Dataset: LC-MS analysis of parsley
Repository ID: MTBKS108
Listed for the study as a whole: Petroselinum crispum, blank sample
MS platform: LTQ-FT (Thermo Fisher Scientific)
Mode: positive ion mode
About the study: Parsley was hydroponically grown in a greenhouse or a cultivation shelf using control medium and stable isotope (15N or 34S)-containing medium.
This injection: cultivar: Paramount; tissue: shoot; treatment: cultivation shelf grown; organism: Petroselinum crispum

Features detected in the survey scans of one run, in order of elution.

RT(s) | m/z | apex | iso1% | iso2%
671 | 594.7452 | 1.3e5 | - | -
671 | 778.6416 | 1.1e5 | 36 | 81
671 | 862.6043 | 1.1e5 | 44 | 79
671 | 614.2851 | 1.0e5 | - | -
671 | 846.6302 | 9.4e4 | - | -
671 | 1048.4995 | 8.9e4 | - | -
671 | 753.6336 | 8.5e4 | 56 | -
671 | 680.7049 | 7.6e4 | - | -
671 | 848.6280 | 7.3e4 | - | -
671 | 837.5942 | 7.2e4 | - | -
671 | 1382.1180 | 6.9e4 | - | -
671 | 1014.5537 | 6.7e4 | - | -
671 | 948.5624 | 6.3e4 | - | -
671 | 878.6729 | 6.0e4 | - | -
671 | 1132.4616 | 5.8e4 | - | -
671 | 737.6601 | 5.7e4 | - | -
671 | 830.6561 | 5.6e4 | - | -
671 | 712.7487 | 5.3e4 | - | -
671 | 585.7110 | 5.3e4 | - | -
671 | 1050.4994 | 4.6e4 | - | -
671 | 829.6084 | 4.3e4 | - | -
671 | 752.6347 | 4.1e4 | - | -
671 | 653.6988 | 4.1e4 | - | -
671 | 661.6856 | 3.9e4 | - | -
671 | 544.8257 | 3.8e4 | - | -
673 | 552.8700 | 1.4e5 | - | -
673 | 691.0807 | 1.3e5 | - | -
673 | 714.6505 | 9.4e4 | - | -
673 | 1016.5512 | 5.8e4 | - | -
673 | 274.8733 | 5.6e4 | - | -
673 | 795.6102 | 4.9e4 | - | -
673 | 924.5382 | 4.4e4 | - | -
674 | 629.6758 | 5.6e4 | - | -
674 | 883.5554 | 5.2e4 | - | -
674 | 1136.4213 | 5.1e4 | - | -
674 | 866.5834 | 4.2e4 | - | -
674 | 698.6615 | 3.8e4 | - | -
674 | 425.2875 | 3.6e4 | - | -
676 | 789.8199 | 9.9e4 | - | -
676 | 784.6072 | 8.4e4 | - | -
